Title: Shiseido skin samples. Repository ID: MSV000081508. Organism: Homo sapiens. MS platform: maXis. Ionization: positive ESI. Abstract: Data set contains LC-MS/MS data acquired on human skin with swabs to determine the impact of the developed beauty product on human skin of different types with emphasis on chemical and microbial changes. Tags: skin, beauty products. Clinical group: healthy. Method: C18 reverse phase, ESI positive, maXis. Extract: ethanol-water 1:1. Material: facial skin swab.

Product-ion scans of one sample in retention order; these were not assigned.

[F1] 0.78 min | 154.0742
strong (>30%): 154.076
medium (5-30%): 149.009 145.069 144.026 141.050 135.943 134.060 133.016 131.973 125.052 118.942 117.056 116.014 115.046 115.009 114.041 105.038
weak (<5%): 151.160 136.987 110.024

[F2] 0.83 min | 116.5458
strong (>30%): 116.549 114.048 105.036 99.044

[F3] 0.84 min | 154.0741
strong (>30%): 154.075
medium (5-30%): 134.059 125.053 114.043 105.039
weak (<5%): 152.030 151.026 144.107 141.065 137.106 136.103 135.977 135.056 133.050 133.019 125.004 123.048 120.093 116.045 115.007 96.035 87.027

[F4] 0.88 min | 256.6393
strong (>30%): 239.150 209.064 191.057 190.092 188.128
medium (5-30%): 207.051 206.139 203.074 197.004 189.131 175.023 173.047 170.117 154.077 151.029 131.005 116.006 89.057
weak (<5%): 189.887 147.071

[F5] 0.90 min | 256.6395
strong (>30%): 239.150 209.061 207.057 191.058 190.091 188.130 147.064
medium (5-30%): 241.146 238.127 217.007 215.017 213.055 199.095 191.872 190.912 189.039 170.118 148.948 139.150 115.005 109.103

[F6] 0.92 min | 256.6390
strong (>30%): 239.149 209.071 190.097 188.131
medium (5-30%): 252.965 241.028 237.218 195.123 191.061 189.908 189.133 171.124 157.080 149.905 149.835 147.194 105.038

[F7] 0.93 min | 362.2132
strong (>30%): 228.120 157.083
medium (5-30%): 229.157 229.123

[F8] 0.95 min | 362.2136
strong (>30%): 228.119 157.085
medium (5-30%): 229.124 158.086
weak (<5%): 230.135 227.034 157.133

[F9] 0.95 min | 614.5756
strong (>30%): 556.532 547.531 344.993 154.075
medium (5-30%): 566.166 557.457 486.258 484.064 477.127 437.990 433.937 429.974 423.169 386.995 348.979 321.118 307.147 305.129 252.051 171.030 157.082 154.897

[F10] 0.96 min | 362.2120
strong (>30%): 228.120
medium (5-30%): 229.125 158.087 157.083
weak (<5%): 245.048 228.199 228.174 159.063

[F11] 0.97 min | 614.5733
strong (>30%): 547.520 307.140 156.073 154.076
medium (5-30%): 565.974 556.539 548.544 540.989 530.442 481.282 479.046 463.047 450.518 399.021 397.954 387.969 385.024 347.990 344.997 284.100 254.994 229.009

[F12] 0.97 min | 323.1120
strong (>30%): 256.134 207.030 189.018
medium (5-30%): 221.009 219.080 209.069 206.070 205.011 190.996 190.093 188.126 188.000 167.000 157.109 154.070 148.992 130.980 101.066
weak (<5%): 268.953

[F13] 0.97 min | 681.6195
strong (>30%): 556.535 548.033 547.531 307.141 154.075
medium (5-30%): 677.968 615.075 614.582 557.042 549.527 547.627 477.181 463.312 427.499 308.196 299.931 257.912 221.120 207.056 171.027 157.079
weak (<5%): 308.135

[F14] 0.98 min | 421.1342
strong (>30%): 305.049 287.039
medium (5-30%): 421.136 378.185 307.144 306.052 290.091 289.100 288.048 259.044 241.037 211.062 209.068 193.058 191.060 173.049 158.105 157.085
weak (<5%): 308.141 239.023 229.078 194.057

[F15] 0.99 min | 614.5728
strong (>30%): 557.032 556.539 548.062 547.522 499.038 307.144 154.073
medium (5-30%): 597.096 565.972 548.535 516.949 497.130 488.978 477.938 456.831 350.873 334.192 287.111 265.086 151.034
weak (<5%): 560.242

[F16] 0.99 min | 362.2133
strong (>30%): 229.119 228.122 157.082 154.078
medium (5-30%): 327.179 324.133 317.134 315.135 314.114 258.132 248.103 229.061 228.179 227.036 226.998 225.067 223.044 209.026 194.831

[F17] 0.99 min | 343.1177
strong (>30%): 343.121 307.143 229.032 227.031 209.065 191.060 173.048
medium (5-30%): 327.208 317.098 313.096 308.137 307.215 305.120 247.044 245.048 228.042 211.023 209.016 207.073 189.037 133.086 133.016

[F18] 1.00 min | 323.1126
strong (>30%): 323.115 207.030
medium (5-30%): 294.119 259.164 243.052 223.050 209.061 205.022 203.006 188.136 163.108 148.988 130.978 115.953

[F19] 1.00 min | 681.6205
strong (>30%): 547.529 154.076
medium (5-30%): 583.372 557.034 556.541 550.304 548.532 548.032 451.487 307.148 221.130 209.078 191.058 173.046 171.031
weak (<5%): 614.568 568.537 547.645 546.080 191.094 189.045

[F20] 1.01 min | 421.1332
strong (>30%): 421.135 305.053 287.041 241.036
medium (5-30%): 378.175 323.121 307.138 307.054 306.055 289.094 288.049 259.047 211.065 193.054 158.099 157.082
weak (<5%): 401.143 308.145 241.068 205.006 173.045

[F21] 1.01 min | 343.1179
strong (>30%): 307.142 227.033
medium (5-30%): 309.135 308.146 307.209 296.109 267.109 247.086 245.053 228.040 225.065 211.027 209.068 207.108 192.058 191.055 191.004 190.051 188.872 173.051 171.029 115.015

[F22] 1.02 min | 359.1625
strong (>30%): 157.083
medium (5-30%): 313.054 311.134 245.010 242.080 241.053 231.072 227.089 227.003 225.072 224.999 223.047 211.045 207.027 195.052 191.026 177.043 164.984 163.071 158.089 157.112 123.085

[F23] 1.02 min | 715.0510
strong (>30%): 580.959 484.966 428.844 350.870
medium (5-30%): 581.970 556.532 490.929 482.887 464.880 448.864 446.864 429.851 395.789 392.838 381.308 374.827 368.884 332.862 305.056 297.906 271.859 157.078

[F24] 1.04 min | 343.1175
strong (>30%): 343.121 307.143 229.034 227.043 191.060
medium (5-30%): 305.135 253.062 245.059 245.038 227.111 209.071 209.029 209.006 207.055 200.987 193.012 175.126 174.053 173.042 171.036 151.028 97.104

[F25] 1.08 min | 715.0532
strong (>30%): 581.959 580.958 506.462 466.965 464.871 446.874 410.843 392.841 332.863
medium (5-30%): 626.414 582.976 563.071 484.984 479.578 465.883 432.452 430.855 412.836 406.986 370.976 368.887 350.873

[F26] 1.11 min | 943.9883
strong (>30%): 943.987
medium (5-30%): 814.966 763.836 750.990 656.619 565.890 399.964
weak (<5%): 923.903 906.681 832.151 769.705 652.918 600.556 545.951 417.003 235.137

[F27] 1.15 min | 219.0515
strong (>30%): 219.052 209.067 154.074
medium (5-30%): 217.103 207.055 203.015 200.043 191.061 181.913 173.044 151.028 129.023
weak (<5%): 213.918 200.993 195.082 192.073 189.048

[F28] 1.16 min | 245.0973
strong (>30%): 245.100
medium (5-30%): 229.118 226.967 211.059 206.894 168.980 147.031

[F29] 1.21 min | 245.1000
strong (>30%): 245.098
medium (5-30%): 229.154 229.110 228.935 226.100 216.971 210.984 183.111

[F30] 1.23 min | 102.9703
strong (>30%): 88.021 84.958

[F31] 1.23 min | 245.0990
strong (>30%): 245.101
medium (5-30%): 232.094 229.126 216.972 211.115 200.122 183.026 148.991 134.110
weak (<5%): 217.118

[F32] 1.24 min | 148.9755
strong (>30%): 130.963 128.055 126.051 123.052 118.027 114.046 107.034 87.028
medium (5-30%): 148.973 135.939 131.995

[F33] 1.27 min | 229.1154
strong (>30%): 229.117 213.151 211.110 205.030 183.178 183.110 163.937 154.059 118.089 116.092 116.069 112.994

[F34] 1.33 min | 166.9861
strong (>30%): 166.988
medium (5-30%): 162.012 149.108 138.982

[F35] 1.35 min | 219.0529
strong (>30%): 219.055 209.068 207.048 202.987 191.058 182.937 182.026 170.041 151.025
medium (5-30%): 191.013 186.087 184.974 154.060 90.977

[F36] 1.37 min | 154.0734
strong (>30%): 154.075 125.003
medium (5-30%): 145.017 141.046 133.021 117.937 105.036

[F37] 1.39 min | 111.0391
strong (>30%): 97.027 87.001

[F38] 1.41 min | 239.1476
strong (>30%): 237.066 223.111 221.929 221.070 220.058 209.071 195.125 194.108 178.118 133.085 89.062
medium (5-30%): 234.944 223.144 216.051 210.063 190.046 177.120 151.097 133.114

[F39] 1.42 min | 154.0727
strong (>30%): 151.027 145.072 142.985 136.068 135.951 134.988 132.045 125.003 124.974
medium (5-30%): 93.043

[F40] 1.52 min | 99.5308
strong (>30%): 99.531 97.529 97.029 90.528 88.024

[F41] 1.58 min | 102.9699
strong (>30%): 102.972 97.025 88.023 79.014
medium (5-30%): 84.959

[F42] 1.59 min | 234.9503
strong (>30%): 219.055 209.067 194.948
medium (5-30%): 232.973 217.103 212.963 205.023 198.921 195.012 193.095 191.059 189.042 180.921

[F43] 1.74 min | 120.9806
strong (>30%): 120.982 102.972 88.023
medium (5-30%): 103.114 102.023 97.012 84.960
weak (<5%): 102.108

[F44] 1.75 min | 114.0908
strong (>30%): 114.090
medium (5-30%): 114.050

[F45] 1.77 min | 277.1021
strong (>30%): 277.106
medium (5-30%): 275.114 234.952 233.070 232.946 219.059 216.897 209.075 203.174 194.905 163.028 157.079 115.075
weak (<5%): 275.255 266.946 142.131 141.010

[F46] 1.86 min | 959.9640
strong (>30%): 959.960 783.627 534.727
medium (5-30%): 958.025 957.978 950.001 810.195 733.205 673.285 670.759 645.155 567.787 491.700 395.940 341.683

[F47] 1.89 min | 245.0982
strong (>30%): 245.099
medium (5-30%): 220.110 167.000 135.005 133.969 97.065
weak (<5%): 192.953 162.998 90.977

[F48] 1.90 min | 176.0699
strong (>30%): 176.070
medium (5-30%): 158.056 158.006 156.967 154.055 153.054 132.045
weak (<5%): 158.993 158.971 124.998 96.996

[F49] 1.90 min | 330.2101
strong (>30%): 313.186
medium (5-30%): 320.108 314.195 313.292 312.927 277.894 276.917 274.898 207.116 195.121 179.121 177.089 133.086 101.095
weak (<5%): 313.918 310.203 278.011 259.045 211.064

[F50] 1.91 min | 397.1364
strong (>30%): 351.133
medium (5-30%): 352.136 327.881 307.106 264.084 189.041
weak (<5%): 379.172 321.013 304.770 263.135 263.084 237.066 219.055 157.086

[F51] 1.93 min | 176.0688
strong (>30%): 176.070
medium (5-30%): 158.985 157.999 153.958 139.962 132.044 128.042 123.039

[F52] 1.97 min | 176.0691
strong (>30%): 176.069
medium (5-30%): 163.960 158.980 158.000 156.028 154.055 142.984
weak (<5%): 163.025 158.107 156.969 149.014 145.020 132.044 119.005 117.978

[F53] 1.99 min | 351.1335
strong (>30%): 351.137 349.186
medium (5-30%): 333.885 333.020 332.885 320.879 314.979 309.173 308.907 307.108 284.113 281.085 274.982 273.039 266.917 263.088 260.919 237.093 237.062 226.158 191.179 102.078

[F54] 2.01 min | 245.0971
strong (>30%): 245.098
medium (5-30%): 209.958 197.009 149.003 110.103

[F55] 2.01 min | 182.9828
strong (>30%): 177.978 159.969
medium (5-30%): 174.983 165.092 162.001 147.083 141.957 125.991 113.963
weak (<5%): 125.973

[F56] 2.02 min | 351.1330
strong (>30%): 351.136
medium (5-30%): 349.181 349.143 342.894 307.945 307.102 297.860 295.263 293.828 274.960 263.086 237.073 219.052 215.134 174.989 84.960
weak (<5%): 333.028

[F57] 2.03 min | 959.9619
strong (>30%): 959.974 838.806 685.191
medium (5-30%): 958.010 941.480 921.910 877.853 855.608 826.986 820.717 805.637 790.972 789.360 782.994 734.674 704.239 683.923 637.531 574.012 445.924
weak (<5%): 852.637 823.538

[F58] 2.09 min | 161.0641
strong (>30%): 161.064 139.052
medium (5-30%): 148.056 143.997 84.964
weak (<5%): 141.957 139.845 137.011 135.049 126.045 125.978 100.988

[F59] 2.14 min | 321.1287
strong (>30%): 321.130
weak (<5%): 319.139 316.206 306.105 303.117 294.922 294.096 277.079 273.962 271.265 266.938 251.079 225.075 206.996 183.154 173.090 167.183 164.069 136.071 91.053

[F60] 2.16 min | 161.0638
strong (>30%): 161.064 143.998 139.051
medium (5-30%): 148.057 143.068 141.956 130.044 125.982 104.031 98.968 84.960
weak (<5%): 144.065 126.044

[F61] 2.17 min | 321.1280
strong (>30%): 321.126 319.130 303.156 293.996 269.918 251.074 224.936 101.060
medium (5-30%): 303.045 301.917 301.068 274.194 273.955 250.932 236.901 215.021
weak (<5%): 168.871

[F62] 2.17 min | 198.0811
strong (>30%): 198.083
medium (5-30%): 176.073 145.056
weak (<5%): 175.026 174.973 168.996 167.060 166.057 161.069 154.121 146.019 114.966 110.026

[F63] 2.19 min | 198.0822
strong (>30%): 198.083
medium (5-30%): 176.068 154.056
weak (<5%): 195.016 194.987 192.089 189.044 183.002 181.036 180.945 178.071 163.021 156.964 155.061
